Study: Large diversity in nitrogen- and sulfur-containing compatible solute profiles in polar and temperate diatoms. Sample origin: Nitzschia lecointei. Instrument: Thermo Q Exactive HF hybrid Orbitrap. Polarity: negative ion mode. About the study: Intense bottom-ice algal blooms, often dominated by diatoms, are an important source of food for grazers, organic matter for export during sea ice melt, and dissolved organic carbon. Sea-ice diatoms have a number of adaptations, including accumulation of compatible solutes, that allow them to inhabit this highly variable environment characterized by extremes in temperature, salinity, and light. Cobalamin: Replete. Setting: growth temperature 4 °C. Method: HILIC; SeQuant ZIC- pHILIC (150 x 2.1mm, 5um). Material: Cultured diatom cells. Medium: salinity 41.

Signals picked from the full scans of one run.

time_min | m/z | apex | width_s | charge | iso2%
17.09 | 202.073 | 1.8e5 | 12 | - | -
17.09 | 187.062 | 1.6e5 | 17 | - | -
17.11 | 131.035 | 5.5e5 | 18 | - | -
17.11 | 60.982 | 5.4e5 | 6 | - | -
17.11 | 122.035 | 5.0e5 | 13 | - | -
17.11 | 66.009 | 4.9e5 | 6 | - | -
17.11 | 134.035 | 4.6e5 | 13 | - | -
17.11 | 65.997 | 3.6e5 | 14 | - | -
17.11 | 133.051 | 3.4e5 | 6 | - | -
17.11 | 97.040 | 2.9e5 | 6 | - | -
17.11 | 108.019 | 2.3e5 | 11 | - | -
17.11 | 93.008 | 2.1e5 | 10 | - | -
17.11 | 116.024 | 2.0e5 | 5 | - | -
17.11 | 111.019 | 2.0e5 | 10 | - | -
17.11 | 84.008 | 1.5e5 | 32 | - | -
17.11 | 190.073 | 1.4e5 | 17 | - | -
17.11 | 113.035 | 1.4e5 | 10 | - | -
17.11 | 198.078 | 1.3e5 | 12 | - | -
17.11 | 110.043 | 1.1e5 | 13 | - | -
17.11 | 138.030 | 9.3e4 | 9 | - | -
17.12 | 90.009 | 3.4e5 | 11 | - | -
17.12 | 146.035 | 2.0e5 | 7 | - | -
17.12 | 89.013 | 1.6e5 | 9 | - | -
17.14 | 80.964 | 5.8e5 | 23 | - | -
17.15 | 61.115 | 5.0e5 | 22 | - | -
17.15 | 237.124 | 8.7e4 | 10 | - | -
17.20 | 134.071 | 8.6e4 | 10 | - | -
17.22 | 112.998 | 1.2e5 | 17 | - | -
17.22 | 89.023 | 1.2e5 | 33 | - | -
17.23 | 61.027 | 2.8e5 | 26 | - | -
17.23 | 238.949 | 1.9e5 | 60 | - | -
17.23 | 141.000 | 1.4e5 | 35 | - | -
17.25 | 146.071 | 1.9e5 | 10 | - | -
17.25 | 133.040 | 1.6e5 | 17 | - | -
17.25 | 216.089 | 1.6e5 | 7 | - | -
17.25 | 228.070 | 1.4e5 | 8 | - | -
17.25 | 119.024 | 1.4e5 | 16 | - | -
17.26 | 96.969 | 2.0e5 | 24 | - | -
17.26 | 128.034 | 1.3e5 | 85 | - | -
17.26 | 101.060 | 1.1e5 | 11 | - | -
17.26 | 80.011 | 9.4e4 | 10 | - | -
17.28 | 337.907 | 1.8e5 | 69 | - | -
17.30 | 249.970 | 1.3e5 | 25 | - | -
17.31 | 61.005 | 2.5e5 | 23 | - | -
17.33 | 91.021 | 1.6e5 | 18 | - | -
17.33 | 115.075 | 1.5e5 | 22 | - | -
17.34 | 198.955 | 1.1e5 | 10 | - | -
17.36 | 188.954 | 1.4e5 | 31 | - | -
17.36 | 98.955 | 1.2e5 | 12 | - | -
17.36 | 148.952 | 8.4e4 | 7 | - | -
17.40 | 61.001 | 6.9e5 | 7 | - | -
17.40 | 272.924 | 1.3e5 | 9 | - | -
17.40 | 123.901 | 1.1e5 | 35 | - | -
17.40 | 206.163 | 1.0e5 | 9 | - | -
17.42 | 113.023 | 1.5e5 | 43 | - | -
17.42 | 115.003 | 1.1e5 | 17 | - | -
17.42 | 138.019 | 9.3e4 | 13 | - | -
17.44 | 94.029 | 1.1e5 | 8 | - | -
17.47 | 173.083 | 1.3e5 | 6 | - | -
17.48 | 82.029 | 4.8e5 | 12 | - | -
17.48 | 110.024 | 1.3e5 | 18 | - | -
17.48 | 137.940 | 1.1e5 | 30 | - | -
17.50 | 60.869 | 5.6e5 | 30 | - | -
17.50 | 61.027 | 3.8e5 | 14 | - | -
17.50 | 171.011 | 1.4e5 | 23 | - | -
17.53 | 61.017 | 5.0e5 | 24 | - | -
17.55 | 112.998 | 1.9e5 | 21 | - | -
17.55 | 88.003 | 1.2e5 | 15 | - | -
17.55 | 133.059 | 1.2e5 | 15 | - | -
17.55 | 138.019 | 8.5e4 | 8 | - | -
17.56 | 118.941 | 1.5e5 | 18 | - | -
17.56 | 166.061 | 1.3e5 | 9 | - | -
17.56 | 91.021 | 1.2e5 | 8 | - | -
17.58 | 102.055 | 1.1e5 | 11 | - | -
17.59 | 114.055 | 1.4e5 | 18 | - | -
17.59 | 272.925 | 8.7e4 | 7 | - | -
17.61 | 162.066 | 3.5e5 | 14 | - | -
17.61 | 227.427 | 2.3e5 | 30 | - | -
17.61 | 173.046 | 2.1e5 | 12 | - | -
17.61 | 84.008 | 1.0e5 | 7 | - | -
17.65 | 60.979 | 2.8e5 | 22 | - | -
17.65 | 117.018 | 1.4e5 | 17 | - | -
17.65 | 99.008 | 9.1e4 | 16 | - | -
17.67 | 115.075 | 9.7e4 | 8 | - | -
17.67 | 85.028 | 8.4e4 | 8 | - | -
17.69 | 111.055 | 3.5e5 | 7 | - | -
17.69 | 189.078 | 3.2e5 | 12 | - | -
17.69 | 108.019 | 2.5e5 | 22 | - | -
17.69 | 111.019 | 2.0e5 | 24 | - | -
17.69 | 140.046 | 1.9e5 | 18 | - | -
17.69 | 73.028 | 1.8e5 | 9 | - | -
17.69 | 100.039 | 1.4e5 | 35 | - | -
17.69 | 146.024 | 9.1e4 | 7 | - | -
17.72 | 175.062 | 4.4e5 | 10 | - | -
17.72 | 90.009 | 3.4e5 | 13 | - | -
17.72 | 190.073 | 2.8e5 | 14 | - | -
17.72 | 173.083 | 1.9e5 | 23 | - | -
17.72 | 141.001 | 1.4e5 | 19 | - | -
17.72 | 61.010 | 1.4e5 | 4 | - | -
17.72 | 165.040 | 1.0e5 | 8 | - | -
17.75 | 61.005 | 2.5e5 | 9 | - | -
17.75 | 115.039 | 1.9e5 | 9 | - | -
17.75 | 138.019 | 1.1e5 | 16 | - | -
17.76 | 111.008 | 1.5e5 | 8 | - | -
17.81 | 61.027 | 3.5e5 | 22 | - | -
17.81 | 164.046 | 1.2e5 | 14 | - | -
17.83 | 131.035 | 6.9e5 | 6 | - | -
17.83 | 105.045 | 6.5e5 | 7 | - | -
17.83 | 122.035 | 6.5e5 | 6 | - | -
17.83 | 163.062 | 6.3e5 | 17 | - | -
17.83 | 120.056 | 5.9e5 | 12 | - | -
17.83 | 130.040 | 5.6e5 | 7 | - | -
17.83 | 118.040 | 5.3e5 | 7 | - | -
17.83 | 171.067 | 5.2e5 | 8 | - | -
17.83 | 107.043 | 4.4e5 | 7 | - | -
17.83 | 150.066 | 4.3e5 | 7 | - | -
17.83 | 133.051 | 3.8e5 | 9 | - | -
17.83 | 186.078 | 3.5e5 | 7 | - | -
17.83 | 187.062 | 2.0e5 | 14 | - | -
17.83 | 108.056 | 1.4e5 | 5 | - | -
17.84 | 121.051 | 6.9e5 | 7 | - | -
17.84 | 134.035 | 5.4e5 | 9 | - | -
17.84 | 149.046 | 2.6e5 | 31 | - | -
17.84 | 160.051 | 2.3e5 | 20 | - | -
17.84 | 166.061 | 2.1e5 | 5 | - | -
17.84 | 173.046 | 2.1e5 | 7 | - | -
17.84 | 172.062 | 2.0e5 | 13 | - | -
17.84 | 202.073 | 2.0e5 | 6 | - | -
17.84 | 89.013 | 1.8e5 | 8 | - | -
17.84 | 198.078 | 1.7e5 | 27 | - | -
17.84 | 116.024 | 1.4e5 | 14 | - | -
17.84 | 152.046 | 1.4e5 | 7 | - | -
17.86 | 171.012 | 1.1e5 | 25 | - | -
17.87 | 143.107 | 1.4e5 | 44 | - | -
17.89 | 174.974 | 1.1e5 | 7 | - | -
17.90 | 100.985 | 2.6e5 | 47 | - | -
17.90 | 113.023 | 1.4e5 | 35 | - | -
17.90 | 87.044 | 1.1e5 | 13 | - | -
17.92 | 61.115 | 5.6e5 | 13 | - | -
17.92 | 60.869 | 5.2e5 | 23 | - | -
17.94 | 227.429 | 2.2e5 | 9 | - | -
17.95 | 65.997 | 5.1e5 | 16 | - | -
17.95 | 108.019 | 3.9e5 | 8 | - | -
17.95 | 144.056 | 2.1e5 | 37 | - | -
17.95 | 139.050 | 2.1e5 | 7 | - | -
17.95 | 115.075 | 1.7e5 | 38 | - | -
17.95 | 96.056 | 1.5e5 | 8 | - | -
17.95 | 272.924 | 1.1e5 | 17 | - | -
17.95 | 200.094 | 1.0e5 | 10 | - | -
17.97 | 115.039 | 1.6e5 | 18 | - | -
17.97 | 61.008 | 1.4e5 | 11 | - | -
17.98 | 61.005 | 2.7e5 | 16 | - | -
17.98 | 249.970 | 1.3e5 | 7 | - | -
18.00 | 227.426 | 2.1e5 | 18 | - | -
18.00 | 72.008 | 1.9e5 | 37 | - | -
18.00 | 135.055 | 1.5e5 | 13 | - | -
18.00 | 94.029 | 1.3e5 | 15 | - | -
18.00 | 117.018 | 1.2e5 | 12 | - | -
18.01 | 61.010 | 2.0e5 | 7 | - | -
18.01 | 60.973 | 1.9e5 | 18 | - | -
18.01 | 72.992 | 1.5e5 | 8 | - | -
18.03 | 214.081 | 2.3e5 | 5 | - | -
18.03 | 137.940 | 1.4e5 | 12 | - | -
18.04 | 60.979 | 2.4e5 | 19 | - | -
18.04 | 112.998 | 1.4e5 | 20 | - | -
18.04 | 228.070 | 9.8e4 | 17 | - | -
18.04 | 194.930 | 8.4e4 | 11 | - | -
18.04 | 116.933 | 8.0e4 | 5 | - | -
18.06 | 88.003 | 1.3e5 | 18 | - | -
18.08 | 171.067 | 6.5e5 | 4 | - | -
18.08 | 93.008 | 4.1e5 | 15 | - | -
18.08 | 147.067 | 4.0e5 | 4 | - | -
18.08 | 173.046 | 3.5e5 | 8 | - | -
18.08 | 198.078 | 2.6e5 | 10 | - | -
18.08 | 133.040 | 2.4e5 | 27 | - | -
18.08 | 165.040 | 1.2e5 | 8 | - | -
18.09 | 111.008 | 1.1e5 | 13 | - | -
18.12 | 118.941 | 1.5e5 | 25 | - | -
18.12 | 91.021 | 1.4e5 | 22 | - | -
18.12 | 272.924 | 1.3e5 | 12 | - | -
18.14 | 145.097 | 4.0e5 | 24 | - | -
18.14 | 89.013 | 1.2e5 | 9 | - | -
18.14 | 123.901 | 1.1e5 | 18 | - | -
18.15 | 61.115 | 4.5e5 | 10 | - | -
18.15 | 146.071 | 2.3e5 | 26 | - | -
18.15 | 98.035 | 1.2e5 | 7 | - | -
18.15 | 256.947 | 9.5e4 | 12 | - | -
18.15 | 198.955 | 8.8e4 | 11 | - | -
18.19 | 337.907 | 1.4e5 | 14 | - | -
18.20 | 112.039 | 9.8e4 | 8 | - | -
18.20 | 151.062 | 8.2e4 | 7 | - | -
18.20 | 135.030 | 8.0e4 | 9 | - | -
18.22 | 61.017 | 4.1e5 | 20 | - | -
18.22 | 96.056 | 1.5e5 | 9 | - | -
18.22 | 72.008 | 1.2e5 | 4 | - | -
18.23 | 60.979 | 2.6e5 | 20 | - | -
18.25 | 159.067 | 4.4e5 | 21 | - | -
18.25 | 176.932 | 1.5e5 | 9 | - | -
18.25 | 94.029 | 1.4e5 | 22 | - | -
18.25 | 96.969 | 1.3e5 | 56 | - | -
